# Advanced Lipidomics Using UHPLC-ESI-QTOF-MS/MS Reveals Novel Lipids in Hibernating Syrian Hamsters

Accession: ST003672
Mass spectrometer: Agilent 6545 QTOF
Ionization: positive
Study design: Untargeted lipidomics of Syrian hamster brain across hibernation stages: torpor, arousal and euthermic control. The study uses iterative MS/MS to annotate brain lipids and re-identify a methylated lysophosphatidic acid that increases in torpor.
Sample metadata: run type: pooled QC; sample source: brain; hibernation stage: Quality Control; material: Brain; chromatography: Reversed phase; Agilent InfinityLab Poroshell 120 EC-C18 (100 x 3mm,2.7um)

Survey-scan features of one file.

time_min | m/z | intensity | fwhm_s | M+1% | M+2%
11.03 | 1576.099 | 8.0e2 | 11 | 65 | -
11.04 | 410.324 | 2.3e3 | 26 | - | -
11.04 | 430.292 | 1.9e3 | 26 | - | -
11.04 | 563.464 | 1.3e3 | 10 | - | -
11.04 | 641.514 | 1.1e3 | 10 | 53 | -
11.04 | 411.317 | 9.0e2 | 24 | - | -
11.04 | 1478.093 | 8.6e2 | 7 | 73 | -
11.04 | 431.289 | 8.6e2 | 23 | - | -
11.04 | 623.503 | 7.6e2 | 5 | - | -
11.06 | 679.470 | 3.4e3 | 12 | 51 | 21
11.06 | 828.549 | 8.6e2 | 9 | - | -
11.08 | 858.669 | 4.7e3 | 16 | 53 | 21
11.08 | 773.615 | 1.5e3 | 6 | - | -
11.08 | 864.528 | 1.4e3 | 13 | 59 | -
11.08 | 808.581 | 1.2e3 | 18 | - | -
11.08 | 840.700 | 1.2e3 | 15 | - | -
11.08 | 864.631 | 8.6e2 | 20 | - | -
11.08 | 728.590 | 7.6e2 | 20 | - | -
11.09 | 443.344 | 1.1e3 | 70 | - | -
11.09 | 608.608 | 1.1e3 | 24 | - | -
11.09 | 1556.134 | 1.1e3 | 10 | 78 | -
11.11 | 732.553 | 4.6e3 | 12 | 49 | -
11.11 | 792.588 | 3.9e3 | 10 | 54 | -
11.11 | 852.657 | 3.1e3 | 8 | 48 | -
11.11 | 784.563 | 2.5e3 | 10 | 46 | -
11.11 | 786.681 | 1.8e3 | 8 | 49 | -
11.11 | 515.347 | 1.0e3 | 27 | - | -
11.11 | 1502.089 | 9.0e2 | 7 | 71 | -
11.11 | 809.614 | 8.3e2 | 8 | - | -
11.13 | 834.677 | 6.2e3 | 9 | 50 | -
11.13 | 828.511 | 2.9e3 | 11 | 52 | -
11.13 | 892.653 | 2.9e3 | 9 | 62 | -
11.13 | 936.617 | 2.8e3 | 9 | 50 | 22
11.13 | 862.631 | 2.8e3 | 17 | 71 | -
11.13 | 904.539 | 2.7e3 | 14 | 50 | -
11.13 | 850.590 | 1.5e3 | 13 | 49 | -
11.13 | 920.684 | 1.5e3 | 14 | 56 | -
11.13 | 1010.484 | 1.3e3 | 14 | 56 | -
11.13 | 885.671 | 1.1e3 | 10 | 71 | -
11.13 | 930.534 | 8.7e2 | 12 | - | -
11.13 | 1482.112 | 8.4e2 | 6 | - | -
11.13 | 1525.172 | 8.1e2 | 7 | - | -
11.13 | 907.516 | 7.8e2 | 9 | - | -
11.13 | 854.506 | 7.7e2 | 6 | - | -
11.14 | 437.352 | 3.8e3 | 26 | - | -
11.14 | 740.497 | 1.3e3 | 9 | - | -
11.14 | 1404.077 | 1.1e3 | 5 | 74 | -
11.14 | 791.611 | 8.7e2 | 5 | - | -
11.14 | 844.502 | 8.2e2 | 10 | - | -
11.14 | 861.627 | 7.7e2 | 9 | - | -
11.16 | 788.496 | 1.2e3 | 20 | - | -
11.16 | 934.453 | 1.1e3 | 9 | - | -
11.16 | 405.368 | 1.0e3 | 40 | - | -
11.16 | 450.341 | 9.6e2 | 46 | - | -
11.16 | 826.684 | 9.1e2 | 13 | - | -
11.16 | 521.453 | 8.4e2 | 5 | - | -
11.18 | 457.320 | 5.8e3 | 27 | - | -
11.18 | 824.618 | 5.1e3 | 11 | 56 | 20
11.18 | 396.308 | 2.4e3 | 28 | - | -
11.18 | 327.381 | 1.0e3 | 41 | - | -
11.18 | 456.285 | 1.0e3 | 74 | - | -
11.18 | 821.551 | 8.7e2 | 5 | - | -
11.18 | 389.397 | 8.3e2 | 27 | - | -
11.18 | 285.335 | 8.0e2 | 59 | - | -
11.19 | 882.669 | 3.2e3 | 10 | 52 | -
11.19 | 401.348 | 1.2e3 | 47 | - | -
11.19 | 463.316 | 9.6e2 | 86 | - | -
11.19 | 457.410 | 8.7e2 | 27 | - | -
11.21 | 423.336 | 6.9e3 | 28 | 33 | -
11.21 | 700.635 | 1.8e3 | 7 | - | -
11.21 | 461.286 | 1.6e3 | 74 | - | -
11.21 | 912.682 | 1.4e3 | 7 | 52 | -
11.21 | 558.429 | 1.0e3 | 116 | - | -
11.21 | 1540.206 | 1.0e3 | 5 | - | -
11.21 | 230.248 | 9.0e2 | 59 | - | -
11.21 | 238.093 | 8.5e2 | 105 | - | -
11.21 | 202.216 | 8.1e2 | 22 | - | -
11.21 | 143.125 | 7.7e2 | 35 | - | -
11.23 | 838.533 | 6.5e3 | 7 | 42 | 18
11.23 | 444.379 | 3.9e3 | 56 | 34 | -
11.23 | 876.613 | 3.9e3 | 7 | 53 | -
11.23 | 792.553 | 2.7e3 | 8 | 52 | -
11.23 | 592.566 | 2.7e3 | 8 | 40 | -
11.23 | 892.608 | 1.3e3 | 4 | - | -
11.23 | 880.522 | 1.2e3 | 13 | - | -
11.23 | 920.533 | 1.2e3 | 13 | - | -
11.23 | 388.317 | 1.2e3 | 51 | - | -
11.23 | 879.590 | 1.1e3 | 4 | - | -
11.23 | 740.558 | 9.5e2 | 18 | - | -
11.23 | 741.562 | 7.9e2 | 17 | - | -
11.23 | 477.368 | 7.6e2 | 62 | - | -
11.24 | 818.639 | 6.2e3 | 29 | 47 | -
11.24 | 852.702 | 3.3e3 | 8 | 66 | 22
11.24 | 1566.228 | 3.1e3 | 6 | 87 | 46
11.24 | 610.577 | 2.4e3 | 9 | 43 | -
11.24 | 960.469 | 1.1e3 | 5 | - | -
11.24 | 400.346 | 9.5e2 | 35 | - | -
11.24 | 242.284 | 8.2e2 | 33 | - | -
11.24 | 196.181 | 8.0e2 | 95 | - | -
11.24 | 757.581 | 7.8e2 | 5 | - | -
11.24 | 445.305 | 7.7e2 | 9 | - | -
11.26 | 689.512 | 4.1e3 | 8 | 45 | -
11.26 | 769.627 | 3.6e3 | 9 | - | -
11.26 | 860.615 | 2.6e3 | 9 | - | -
11.26 | 842.593 | 2.1e3 | 25 | 54 | -
11.26 | 814.515 | 1.6e3 | 10 | - | -
11.26 | 741.598 | 1.5e3 | 18 | - | -
11.26 | 850.631 | 1.3e3 | 8 | - | -
11.26 | 705.485 | 1.1e3 | 5 | - | -
11.26 | 936.528 | 9.3e2 | 10 | - | -
11.26 | 1474.156 | 9.1e2 | 7 | - | -
11.26 | 1430.092 | 9.0e2 | 4 | - | -
11.26 | 428.377 | 8.6e2 | 38 | - | -
11.26 | 713.566 | 8.0e2 | 16 | - | -
11.28 | 1592.246 | 5.6e3 | 6 | 110 | 54
11.28 | 854.525 | 4.0e3 | 13 | 43 | 27
11.28 | 902.629 | 2.9e3 | 7 | 55 | -
11.28 | 758.569 | 2.4e3 | 11 | 55 | -
11.28 | 1522.124 | 2.0e3 | 6 | 90 | -
11.28 | 1522.057 | 1.6e3 | 8 | 114 | -
11.28 | 870.518 | 1.3e3 | 12 | - | -
11.28 | 666.638 | 1.3e3 | 12 | - | -
11.28 | 399.356 | 1.2e3 | 38 | - | -
11.28 | 793.623 | 1.1e3 | 10 | - | -
11.28 | 114.110 | 9.6e2 | 21 | - | -
11.28 | 1545.110 | 8.7e2 | 5 | - | -
11.28 | 952.522 | 7.7e2 | 8 | - | -
11.29 | 1618.263 | 7.6e3 | 4 | 107 | 49
11.29 | 636.593 | 6.3e3 | 6 | 34 | -
11.29 | 618.581 | 5.2e3 | 6 | 39 | -
11.29 | 1526.192 | 2.9e3 | 5 | 95 | 54
11.29 | 1500.072 | 2.4e3 | 8 | 111 | -
11.29 | 1500.175 | 1.6e3 | 6 | 86 | -
11.29 | 431.392 | 1.3e3 | 44 | - | -
11.29 | 776.617 | 1.1e3 | 8 | - | -
11.29 | 427.388 | 1.1e3 | 38 | - | -
11.29 | 421.361 | 8.8e2 | 45 | - | -
11.31 | 705.561 | 4.7e3 | 10 | 24 | -
11.31 | 1478.090 | 4.0e3 | 8 | 98 | -
11.31 | 766.515 | 3.6e3 | 9 | 55 | -
11.31 | 1548.173 | 2.5e3 | 5 | 78 | 99
11.31 | 584.524 | 2.3e3 | 8 | 59 | -
11.31 | 549.488 | 2.2e3 | 4 | - | -
11.31 | 1572.173 | 1.6e3 | 4 | - | -
11.31 | 587.539 | 1.6e3 | 9 | - | -
11.31 | 764.569 | 1.3e3 | 13 | - | -
11.31 | 824.696 | 1.3e3 | 5 | - | -
11.31 | 742.612 | 1.2e3 | 24 | 62 | -
11.31 | 462.295 | 1.2e3 | 12 | - | -
11.31 | 480.309 | 1.1e3 | 6 | - | -
11.31 | 1501.582 | 1.1e3 | 4 | 121 | -
11.31 | 1524.167 | 1.1e3 | 17 | - | -
11.31 | 1523.568 | 9.0e2 | 5 | 133 | -
11.31 | 629.502 | 8.5e2 | 31 | - | -
11.31 | 714.583 | 7.9e2 | 19 | - | -
11.33 | 1502.088 | 7.6e3 | 6 | 76 | -
11.33 | 790.514 | 3.0e3 | 8 | 58 | -
11.33 | 605.455 | 1.5e3 | 40 | - | -
11.33 | 1513.078 | 1.3e3 | 4 | 113 | -
11.33 | 1513.581 | 1.1e3 | 5 | 136 | -
11.33 | 1490.591 | 8.5e2 | 4 | - | -
11.34 | 1524.072 | 3.9e3 | 7 | 101 | 104
11.34 | 1546.057 | 2.1e3 | 6 | 103 | -
11.34 | 530.529 | 2.0e3 | 5 | - | -
11.34 | 727.544 | 1.3e3 | 10 | - | -
11.34 | 713.674 | 1.1e3 | 6 | - | -
11.34 | 1535.066 | 1.1e3 | 4 | 97 | -
11.36 | 782.572 | 4.0e3 | 6 | 53 | -
11.36 | 667.668 | 3.2e3 | 5 | 56 | -
11.36 | 725.677 | 2.9e3 | 6 | 50 | -
11.36 | 711.661 | 2.4e3 | 6 | 58 | -
11.36 | 611.606 | 1.5e3 | 5 | - | -
11.36 | 639.633 | 1.3e3 | 4 | - | -
11.36 | 692.665 | 1.3e3 | 6 | - | -
11.36 | 739.692 | 1.2e3 | 6 | - | -
11.36 | 1570.054 | 1.0e3 | 4 | - | -
11.36 | 894.518 | 9.9e2 | 10 | - | -
11.36 | 787.555 | 9.5e2 | 5 | - | -
11.36 | 611.533 | 7.8e2 | 5 | - | -
11.36 | 695.701 | 7.7e2 | 4 | - | -
11.38 | 878.526 | 3.1e3 | 9 | 51 | -
11.38 | 744.632 | 1.4e3 | 6 | - | -
11.38 | 653.653 | 1.2e3 | 4 | - | -
11.38 | 686.533 | 1.2e3 | 4 | - | -
11.38 | 699.660 | 1.0e3 | 5 | - | -
11.38 | 608.608 | 9.5e2 | 4 | - | -
11.39 | 617.514 | 7.0e3 | 6 | 39 | -
11.39 | 1205.038 | 6.7e3 | 4 | 83 | 34
11.39 | 599.503 | 4.7e3 | 6 | 50 | -
11.39 | 313.274 | 3.4e3 | 7 | - | -
11.39 | 670.536 | 2.3e3 | 6 | - | -
11.39 | 572.452 | 1.9e3 | 89 | - | -
11.39 | 802.687 | 1.6e3 | 7 | - | -
11.39 | 554.533 | 1.1e3 | 28 | - | -
11.39 | 395.356 | 9.1e2 | 106 | - | -
11.39 | 701.595 | 8.6e2 | 4 | - | -
11.39 | 312.363 | 7.9e2 | 17 | - | -
11.41 | 655.469 | 7.6e3 | 6 | 39 | 18
11.41 | 758.605 | 1.4e3 | 6 | - | -
11.41 | 835.604 | 1.3e3 | 8 | - | -
11.41 | 854.671 | 1.2e3 | 11 | 69 | -
11.41 | 450.341 | 1.0e3 | 7 | - | -
11.41 | 659.514 | 9.2e2 | 9 | - | -
11.41 | 398.233 | 8.3e2 | 50 | - | -
11.43 | 870.669 | 6.2e3 | 6 | 62 | -
11.43 | 817.691 | 3.2e3 | 9 | 54 | -
11.43 | 1350.124 | 2.8e3 | 4 | 79 | -
11.43 | 104.107 | 2.6e3 | 10 | - | -
11.43 | 822.539 | 2.5e3 | 7 | 61 | -
11.43 | 1490.150 | 2.1e3 | 5 | 89 | -
11.43 | 1514.148 | 1.7e3 | 4 | 93 | -
11.43 | 596.574 | 1.5e3 | 6 | - | -
11.43 | 816.570 | 1.1e3 | 5 | - | -
11.43 | 1536.127 | 1.0e3 | 4 | - | -
11.43 | 363.310 | 8.6e2 | 79 | - | -
11.44 | 869.560 | 5.6e3 | 8 | 53 | -
11.44 | 667.646 | 5.3e3 | 8 | 58 | -
11.44 | 842.542 | 3.1e3 | 5 | 49 | 46
11.44 | 783.101 | 2.5e3 | 5 | - | -
11.44 | 732.590 | 2.3e3 | 8 | - | -
11.44 | 1546.175 | 2.0e3 | 5 | 106 | -
11.44 | 882.569 | 1.5e3 | 9 | - | -
11.44 | 1522.233 | 1.5e3 | 4 | - | -
11.44 | 930.543 | 1.5e3 | 4 | - | -
11.44 | 876.588 | 1.4e3 | 4 | - | -
11.44 | 972.530 | 1.3e3 | 4 | - | -
11.44 | 241.003 | 1.3e3 | 9 | - | -
11.44 | 836.687 | 1.3e3 | 8 | - | -
11.46 | 1582.219 | 4.6e3 | 5 | 108 | 49
11.46 | 388.394 | 2.7e3 | 421 | - | -
11.46 | 609.593 | 2.2e3 | 7 | - | -
11.46 | 942.619 | 1.5e3 | 4 | - | -
11.46 | 948.588 | 1.4e3 | 5 | - | -
11.46 | 801.649 | 1.3e3 | 4 | - | -
11.46 | 891.581 | 1.0e3 | 5 | - | -
11.46 | 104.992 | 1.0e3 | 9 | - | -
11.46 | 890.585 | 9.6e2 | 15 | - | -
11.46 | 523.601 | 8.8e2 | 6 | - | -
11.46 | 1547.242 | 7.9e2 | 4 | - | -
11.48 | 1608.233 | 6.6e3 | 5 | 99 | 54
11.48 | 928.645 | 1.9e3 | 4 | - | -
11.48 | 809.646 | 1.5e3 | 6 | - | -
11.48 | 796.109 | 1.2e3 | 5 | - | -
11.48 | 644.597 | 1.2e3 | 4 | - | -
11.48 | 465.388 | 7.7e2 | 8 | - | -
11.49 | 798.093 | 7.5e3 | 8 | - | -
11.49 | 701.583 | 6.3e3 | 6 | 50 | -
11.49 | 681.485 | 3.9e3 | 6 | 42 | -
11.49 | 1572.189 | 3.0e3 | 6 | 89 | 55
11.49 | 795.596 | 2.9e3 | 4 | - | -
11.49 | 594.351 | 2.4e3 | 4 | - | -
11.49 | 920.686 | 2.3e3 | 5 | 58 | -
11.49 | 662.606 | 2.0e3 | 5 | - | -
11.49 | 1516.163 | 2.0e3 | 9 | 109 | -
11.49 | 1540.201 | 2.0e3 | 4 | - | -
11.49 | 540.304 | 1.9e3 | 6 | - | -
11.49 | 956.556 | 1.6e3 | 9 | 58 | -
11.49 | 1627.237 | 1.4e3 | 7 | - | -
11.49 | 866.652 | 1.2e3 | 14 | - | -
11.51 | 1634.248 | 5.4e3 | 6 | 102 | 51
11.51 | 643.530 | 4.9e3 | 6 | 42 | -
11.51 | 792.553 | 4.1e3 | 5 | 46 | -
11.51 | 625.519 | 3.1e3 | 6 | 50 | -
11.51 | 339.289 | 2.2e3 | 6 | - | -
11.51 | 831.593 | 1.2e3 | 11 | - | -
11.51 | 1587.150 | 1.1e3 | 7 | - | -
11.51 | 787.099 | 8.9e2 | 6 | - | -
11.51 | 998.546 | 8.6e2 | 7 | - | -
11.51 | 886.630 | 7.6e2 | 4 | - | -
11.53 | 1566.223 | 6.8e3 | 5 | 109 | 56
11.53 | 828.691 | 3.5e3 | 5 | 61 | -
11.53 | 1542.183 | 3.4e3 | 7 | 104 | 53
11.53 | 888.646 | 2.8e3 | 6 | 64 | -
11.53 | 1558.172 | 1.5e3 | 7 | - | -
11.53 | 1191.395 | 1.3e3 | 4 | 133 | -
11.54 | 854.638 | 8.7e3 | 6 | 51 | 16
11.54 | 1606.176 | 6.2e3 | 5 | 105 | 57
11.54 | 1592.237 | 5.3e3 | 5 | 96 | 50
11.54 | 1628.159 | 4.9e3 | 5 | 109 | 57
11.54 | 720.553 | 4.6e3 | 6 | - | -
11.54 | 614.548 | 4.5e3 | 8 | 46 | -
11.54 | 862.700 | 3.1e3 | 9 | 64 | -
11.54 | 1219.879 | 2.9e3 | 5 | - | -
11.54 | 1598.707 | 2.3e3 | 4 | 85 | -
11.54 | 1220.379 | 2.0e3 | 4 | - | -
11.54 | 974.603 | 1.9e3 | 8 | 50 | -
11.54 | 1564.159 | 1.6e3 | 9 | 100 | -
11.54 | 628.356 | 1.4e3 | 12 | - | -
11.54 | 990.599 | 1.4e3 | 8 | 67 | -
11.54 | 905.694 | 1.1e3 | 6 | - | -
11.54 | 1632.190 | 8.4e2 | 4 | - | -
11.56 | 1204.402 | 7.4e3 | 5 | 176 | -
11.56 | 568.335 | 7.2e3 | 13 | 30 | -
11.56 | 610.540 | 5.0e3 | 6 | 38 | -
11.56 | 800.109 | 2.7e3 | 5 | - | -
11.56 | 1614.177 | 2.3e3 | 5 | - | -
11.56 | 850.591 | 1.7e3 | 7 | 81 | -
11.56 | 825.575 | 1.6e3 | 5 | 104 | -
11.56 | 575.501 | 1.4e3 | 10 | - | -
11.56 | 908.590 | 1.4e3 | 7 | - | -
11.56 | 1654.185 | 9.3e2 | 5 | - | -
11.58 | 895.576 | 8.4e3 | 10 | 52 | 18
11.58 | 840.568 | 7.5e3 | 15 | 53 | 40
11.58 | 868.558 | 4.6e3 | 8 | - | -
11.58 | 615.489 | 2.1e3 | 35 | - | -
11.58 | 1624.220 | 2.1e3 | 4 | 104 | 71
11.58 | 904.574 | 1.1e3 | 6 | 97 | -
11.58 | 871.561 | 1.0e3 | 11 | - | -
11.59 | 852.588 | 5.3e3 | 7 | 46 | 32
11.59 | 824.108 | 5.0e3 | 5 | 69 | -
11.59 | 918.605 | 3.4e3 | 10 | 51 | -
11.59 | 758.610 | 3.3e3 | 6 | - | -
11.59 | 1556.159 | 2.1e3 | 4 | 109 | -
11.59 | 618.580 | 1.3e3 | 5 | - | -
11.59 | 946.572 | 1.1e3 | 7 | - | -
11.59 | 911.552 | 1.1e3 | 7 | 75 | -
11.61 | 758.221 | 8.5e3 | 5 | 55 | 46
11.61 | 799.248 | 6.3e3 | 5 | 71 | 57
11.61 | 1534.177 | 4.8e3 | 5 | 90 | 49
11.61 | 676.634 | 4.4e3 | 7 | 48 | -
11.61 | 1579.144 | 2.7e3 | 4 | - | -
11.61 | 612.591 | 1.8e3 | 9 | - | -
11.61 | 921.592 | 1.4e3 | 5 | - | -
11.63 | 832.696 | 7.9e3 | 8 | 53 | -
11.63 | 555.534 | 5.4e3 | 5 | - | -
11.63 | 838.710 | 2.1e3 | 5 | - | -
11.63 | 1560.189 | 1.8e3 | 7 | 100 | -
11.63 | 904.647 | 1.7e3 | 9 | - | -
11.63 | 313.274 | 1.1e3 | 6 | - | -
11.64 | 636.557 | 5.0e3 | 10 | 45 | -
11.64 | 738.540 | 3.9e3 | 6 | - | -
11.64 | 408.368 | 2.8e3 | 416 | - | -
11.64 | 598.576 | 2.1e3 | 5 | - | -
11.64 | 760.524 | 1.6e3 | 6 | - | -
11.64 | 601.519 | 1.5e3 | 7 | - | -
11.64 | 150.113 | 1.2e3 | 16 | - | -
11.64 | 600.518 | 1.2e3 | 8 | - | -
11.66 | 822.539 | 3.1e3 | 4 | 58 | -
11.66 | 590.548 | 2.6e3 | 5 | - | -
11.66 | 913.707 | 2.1e3 | 5 | - | -
11.66 | 898.552 | 1.8e3 | 5 | - | -
11.66 | 435.378 | 1.4e3 | 45 | - | -
11.66 | 672.528 | 1.4e3 | 57 | - | -
11.66 | 541.451 | 1.3e3 | 398 | - | -
11.66 | 364.342 | 9.5e2 | 37 | - | -
11.68 | 922.700 | 8.0e3 | 6 | 57 | 19
11.68 | 581.552 | 7.5e3 | 4 | - | -
11.68 | 798.539 | 4.1e3 | 9 | 49 | -
11.68 | 916.645 | 3.8e3 | 5 | 42 | -
11.68 | 885.675 | 2.9e3 | 6 | 72 | -
11.68 | 632.592 | 2.4e3 | 5 | 47 | -
11.68 | 787.553 | 2.3e3 | 21 | - | -
11.68 | 340.393 | 2.3e3 | 74 | - | -
11.68 | 819.673 | 2.1e3 | 6 | - | -
11.68 | 527.435 | 2.0e3 | 426 | - | -
11.68 | 729.597 | 1.6e3 | 8 | - | -
11.68 | 391.350 | 1.6e3 | 19 | - | -
11.68 | 884.686 | 1.5e3 | 7 | - | -
11.68 | 880.687 | 1.4e3 | 9 | - | -
11.68 | 285.229 | 1.2e3 | 10 | - | -
11.68 | 456.285 | 1.2e3 | 8 | - | -
11.68 | 312.362 | 1.0e3 | 4 | - | -
11.69 | 764.570 | 6.3e3 | 12 | - | -
11.69 | 409.320 | 6.1e3 | 14 | 25 | -
11.69 | 423.336 | 5.3e3 | 13 | - | -
11.69 | 371.317 | 4.8e3 | 41 | - | -
11.69 | 429.289 | 4.8e3 | 13 | 30 | -
11.69 | 512.415 | 4.2e3 | 426 | 37 | -
11.69 | 496.420 | 4.0e3 | 418 | 36 | -
11.69 | 786.538 | 2.0e3 | 4 | - | -
11.69 | 713.568 | 1.7e3 | 9 | - | -
11.69 | 855.654 | 1.6e3 | 5 | - | -
11.69 | 594.587 | 1.6e3 | 7 | - | -
11.69 | 682.629 | 1.3e3 | 9 | - | -
11.69 | 506.392 | 1.3e3 | 49 | - | -
11.69 | 140.126 | 1.2e3 | 13 | - | -
11.69 | 884.536 | 1.1e3 | 16 | - | -
11.69 | 172.115 | 1.1e3 | 51 | - | -
11.69 | 388.318 | 1.0e3 | 12 | - | -
11.71 | 395.305 | 7.5e3 | 13 | 22 | -
11.71 | 702.650 | 7.0e3 | 6 | 50 | -
11.71 | 443.305 | 5.1e3 | 13 | - | -
11.71 | 444.379 | 4.8e3 | 15 | 28 | -
11.71 | 468.389 | 4.3e3 | 470 | - | -
11.71 | 457.320 | 3.7e3 | 14 | 36 | -
11.71 | 628.498 | 3.4e3 | 45 | 40 | -
11.71 | 888.569 | 3.3e3 | 15 | 56 | -
11.71 | 437.352 | 2.6e3 | 12 | - | -
11.71 | 670.637 | 2.5e3 | 4 | - | -
11.71 | 862.555 | 2.0e3 | 21 | - | -
11.71 | 644.494 | 2.0e3 | 417 | - | -
11.71 | 415.274 | 1.9e3 | 12 | - | -
11.71 | 641.544 | 1.7e3 | 18 | - | -
11.71 | 563.466 | 1.6e3 | 5 | - | -
11.71 | 910.549 | 1.6e3 | 16 | - | -
11.71 | 167.154 | 1.4e3 | 15 | - | -
11.71 | 453.398 | 1.4e3 | 61 | - | -
11.71 | 401.348 | 1.4e3 | 8 | - | -
11.71 | 429.376 | 1.3e3 | 14 | - | -
11.71 | 477.368 | 1.3e3 | 14 | - | -
